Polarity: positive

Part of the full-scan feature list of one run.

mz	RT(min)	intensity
613.290	7.55	5.2e1
161.126	7.56	2.0e1
779.296	7.57	2.0e1
712.377	7.58	6.1e1
685.435	7.58	6.1e1
135.113	7.58	5.4e1
626.445	7.58	2.3e1
384.154	7.58	2.0e1
882.436	7.58	1.8e1
159.114	7.59	8.1e1
167.138	7.59	3.9e1
426.158	7.59	3.9e1
1100.524	7.59	2.7e1
589.422	7.59	2.0e1
348.265	7.59	6.9e1
369.197	7.59	4.8e1
171.097	7.59	3.7e1
481.305	7.59	3.5e1
723.382	7.59	2.6e1
178.129	7.59	2.0e1
614.295	7.59	1.8e1
720.390	7.60	5.4e1
712.387	7.60	4.9e1
151.106	7.60	3.3e1
301.246	7.60	2.3e1
367.143	7.61	4.2e1
211.128	7.61	2.1e1
362.277	7.62	5.5e1
112.013	7.62	2.8e1
699.418	7.62	1.9e1
186.953	7.63	5.3e1
376.302	7.63	2.5e1
310.090	7.67	3.0e1
137.128	7.68	6.0e1
121.100	7.68	4.5e1
761.272	7.68	2.2e1
107.081	7.68	1.9e1
119.083	7.69	7.2e1
133.097	7.69	6.6e1
105.066	7.69	4.1e1
718.350	7.69	1.9e1
268.071	7.70	5.7e1
749.277	7.70	4.5e1
536.140	7.71	2.1e1
504.195	7.73	2.5e1
112.013	7.77	4.4e1
115.962	7.80	2.2e1
111.984	7.81	2.6e1
141.955	7.86	4.6e1
110.015	7.87	3.0e1
679.246	7.90	4.8e1
576.186	7.90	2.4e1
351.213	7.90	2.2e1
680.252	7.91	6.1e1
620.210	7.91	2.4e1
283.235	7.92	7.3e1
513.276	7.93	4.4e1
258.222	7.93	2.7e1
565.291	7.94	2.6e1
100.505	7.94	2.2e1
547.269	7.95	4.5e1
299.231	7.95	4.2e1
636.219	7.95	3.8e1
641.231	7.95	3.6e1
547.279	7.96	3.5e1
111.979	7.98	2.1e1
113.961	8.00	7.6e1
130.963	8.01	7.0e1
171.989	8.02	1.9e1
139.983	8.03	2.7e1
112.959	8.03	2.4e1
128.950	8.06	6.9e1
154.985	8.07	2.0e1
141.956	8.08	5.2e1
130.966	8.11	5.6e1
186.953	8.12	5.6e1
149.020	8.13	2.9e1
143.961	8.13	1.9e1
110.014	8.14	2.8e1
100.507	8.19	2.0e1
111.978	8.20	3.1e1
154.983	8.23	2.0e1
143.955	8.24	1.8e1
171.987	8.25	1.9e1
141.958	8.27	5.3e1
186.950	8.30	4.8e1
228.190	8.30	2.5e1
139.986	8.30	2.4e1
115.961	8.32	2.3e1
110.017	8.33	3.1e1
111.979	8.35	2.4e1
141.960	8.35	4.3e1
139.989	8.37	2.4e1
159.960	8.41	2.3e1
100.506	8.42	2.5e1
600.327	8.42	2.2e1
353.220	8.43	2.4e1
547.275	8.46	2.5e1
547.285	8.47	2.5e1
299.228	8.47	1.8e1
